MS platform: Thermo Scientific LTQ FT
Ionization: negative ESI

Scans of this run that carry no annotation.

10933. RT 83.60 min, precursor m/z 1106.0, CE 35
544.2 8
643.8 8
794.0 6
873.9 7
893.8 5
954.0 4
1065.8 5
1085.8 100
1087.0 22

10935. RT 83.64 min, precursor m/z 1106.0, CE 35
643.6 15
743.8 12
794.0 8
876.8 8
894.2 6
955.5 8
1021.6 14
1085.8 100
1086.9 16

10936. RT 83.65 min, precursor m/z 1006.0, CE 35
632.7 37
644.3 17
655.6 11
762.0 41
763.2 18
775.8 21
793.5 20
857.2 27
986.0 100
986.8 16

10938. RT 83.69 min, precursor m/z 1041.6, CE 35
631.2 100
807.9 4
857.1 90
857.8 10

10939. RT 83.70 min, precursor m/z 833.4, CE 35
448.2 6
590.1 5
591.9 6
599.3 100
600.4 25

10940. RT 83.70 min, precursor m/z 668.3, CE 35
202.1 10
244.0 9
262.0 93
263.1 5
304.0 9
321.6 9
405.2 33
446.9 100
448.0 16
465.1 29
465.8 5
608.6 13
610.1 14
626.1 28
627.0 12

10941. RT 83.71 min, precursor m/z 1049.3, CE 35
465.0 11
506.9 17
524.8 22
607.9 5
625.8 5
668.1 86
669.3 5
710.0 100
711.1 7
728.0 12

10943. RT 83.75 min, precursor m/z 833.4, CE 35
589.7 11
592.0 8
599.3 100
600.3 30

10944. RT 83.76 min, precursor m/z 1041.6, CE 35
451.9 5
545.2 5
631.2 100
856.7 9
857.3 90

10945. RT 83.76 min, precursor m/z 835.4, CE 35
591.8 7
599.3 100
600.3 26
601.3 7

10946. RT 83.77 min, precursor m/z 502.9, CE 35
258.9 11
260.7 11
280.9 6
282.8 6
316.9 28
318.8 34
320.8 4
442.8 61
443.9 14
444.7 100
445.8 21
446.8 14
458.8 6

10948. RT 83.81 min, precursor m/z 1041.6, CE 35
631.1 63
857.2 100

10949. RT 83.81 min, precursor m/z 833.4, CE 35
592.0 5
599.4 100
600.5 42

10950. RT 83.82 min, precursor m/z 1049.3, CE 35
464.9 13
508.1 8
524.9 21
625.7 21
626.9 5
668.1 100
669.0 12
710.1 57
710.9 22
711.6 6
727.7 36
979.5 8
980.7 9
1001.0 7

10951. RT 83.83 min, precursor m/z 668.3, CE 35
244.2 20
245.2 8
262.0 96
263.2 20
276.2 8
304.3 5
405.2 45
406.1 13
447.0 100
448.0 24
465.1 6
477.6 15
511.8 10
609.0 16
610.9 22
611.6 10
626.3 13
630.5 7

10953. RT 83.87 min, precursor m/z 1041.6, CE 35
545.1 10
631.1 97
857.2 100
1005.2 9

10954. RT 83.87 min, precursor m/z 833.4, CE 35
341.1 6
463.1 5
589.3 5
599.3 100
600.1 41
775.7 12

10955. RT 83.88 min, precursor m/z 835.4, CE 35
589.8 9
591.9 4
594.1 5
599.3 100
600.3 15
601.4 9
766.9 9
776.1 8

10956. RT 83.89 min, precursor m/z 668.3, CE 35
243.9 11
262.0 27
263.0 18
405.0 75
447.2 44
465.3 11
482.6 18
597.6 26
610.0 20
615.4 11
626.1 100

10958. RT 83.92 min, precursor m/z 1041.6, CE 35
631.3 41
771.0 8
857.4 100

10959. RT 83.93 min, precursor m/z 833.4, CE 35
597.5 14
599.3 100
600.2 19
607.6 6
739.9 8
744.2 7

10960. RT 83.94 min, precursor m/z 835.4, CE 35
589.8 4
599.4 100
600.5 15
601.5 5

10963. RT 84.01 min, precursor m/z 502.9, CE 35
258.9 7
260.8 10
280.9 4
316.8 24
318.9 26
442.7 56
443.7 11
444.7 100
445.8 16
446.9 9
456.7 6
458.7 6

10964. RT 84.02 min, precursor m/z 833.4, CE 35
589.9 10
599.3 100
600.4 35

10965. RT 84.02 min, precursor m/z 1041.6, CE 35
452.2 5
631.3 87
857.3 100

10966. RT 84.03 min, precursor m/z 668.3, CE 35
202.0 10
203.1 7
262.0 58
304.0 13
405.2 41
443.3 11
447.0 100
448.2 9
465.1 16
466.3 8
598.8 9
604.7 8
608.0 8
608.7 21
609.8 7
610.8 10
611.7 10
626.1 34

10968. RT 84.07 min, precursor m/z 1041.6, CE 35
631.2 99
857.3 100

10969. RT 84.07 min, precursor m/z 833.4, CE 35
589.6 18
599.3 100
600.4 53

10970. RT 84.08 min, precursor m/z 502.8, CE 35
258.8 5
260.8 18
280.9 5
316.8 29
318.8 30
442.8 51
443.9 12
444.8 100
445.8 16
446.9 18
458.9 10

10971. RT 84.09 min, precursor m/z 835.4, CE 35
591.9 4
599.3 100
600.3 33
601.5 8
